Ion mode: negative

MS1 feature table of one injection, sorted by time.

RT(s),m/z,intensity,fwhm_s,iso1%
604,278.060,1.4e5,12,29
604,279.053,1.3e5,3,-
604,179.069,1.1e5,13,-
604,327.034,7.1e4,22,-
604,145.051,6.4e4,15,-
604,385.037,5.5e4,35,-
604,304.068,5.5e4,10,-
604,157.087,4.6e4,10,-
606,83.014,5.3e5,13,-
606,382.081,1.7e5,15,-
606,267.072,1.3e5,15,-
606,134.047,1.1e5,12,-
606,259.023,1.1e5,13,-
606,346.057,1.1e5,4,7
606,785.126,7.4e4,6,-
606,165.060,6.9e4,15,-
606,185.082,6.5e4,12,-
606,321.060,5.4e4,10,-
606,411.061,5.2e4,15,-
606,367.072,5.1e4,10,-
607,376.057,1.9e5,26,-
607,378.058,1.3e5,10,-
607,112.988,4.3e5,16,-
607,249.062,1.0e5,14,-
607,144.030,7.6e4,21,-
607,157.051,7.6e4,24,-
607,189.041,6.4e4,10,-
607,418.044,6.3e4,24,-
607,289.020,5.6e4,16,-
607,175.008,5.3e4,6,-
608,353.054,6.6e5,18,13
608,335.043,4.9e5,29,12
608,279.053,1.2e5,3,-
608,447.992,4.5e4,12,-
609,320.057,3.7e5,12,-
609,93.035,7.8e4,15,-
609,137.034,6.3e4,13,-
609,128.997,6.3e4,22,-
610,396.068,3.8e5,47,-
610,319.032,6.2e4,12,-
610,381.048,3.9e5,21,18
610,248.974,2.8e5,12,-
610,188.982,1.1e5,7,-
610,333.028,5.6e4,25,-
610,128.007,5.4e4,6,-
610,180.990,5.0e4,10,-
612,191.011,3.3e5,18,-
612,147.024,2.1e5,10,-
612,100.987,1.1e5,43,-
612,141.020,6.4e4,15,-
612,529.085,6.2e4,14,-
612,273.038,5.3e4,13,-
612,389.022,4.6e4,7,-
613,383.066,5.1e4,10,-
613,442.073,1.9e5,25,-
613,146.983,1.4e5,12,-
613,323.029,8.4e4,10,-
613,424.064,7.4e4,19,-
613,373.023,7.0e4,4,-
613,313.045,6.8e4,12,-
613,291.036,5.6e4,3,-
615,339.058,4.6e5,16,17
615,175.033,2.6e5,9,-
615,95.980,1.6e5,86,-
615,129.014,1.5e5,6,-
615,81.046,9.8e4,61,-
615,331.049,8.6e4,14,-
615,789.145,7.7e4,9,-
615,188.020,7.0e4,7,-
615,125.025,7.0e4,4,-
615,454.571,6.9e4,6,-
615,230.986,4.9e4,7,-
615,421.003,4.6e4,4,-
616,365.054,5.4e5,12,-
616,166.044,2.2e5,28,-
616,364.058,1.5e5,11,-
616,184.048,1.3e5,16,-
616,191.092,1.1e5,6,-
616,346.047,1.1e5,12,-
616,145.051,8.4e4,6,-
616,394.032,8.3e4,14,-
616,275.041,8.3e4,25,-
616,381.014,6.4e4,9,-
616,583.026,5.9e4,18,-
616,86.987,5.5e4,12,-
616,263.041,5.2e4,4,-
616,129.092,5.1e4,18,-
617,412.051,6.8e4,16,-
617,427.085,6.1e4,19,-
617,409.022,4.5e4,15,-
617,147.036,2.6e5,13,-
617,613.144,2.2e5,13,26
617,628.059,1.6e5,14,17
617,820.087,1.6e5,13,-
617,258.039,1.1e5,12,-
617,281.028,1.1e5,24,-
617,199.171,1.1e5,40,-
617,487.021,9.5e4,20,-
617,444.017,9.0e4,17,-
617,804.093,8.8e4,7,-
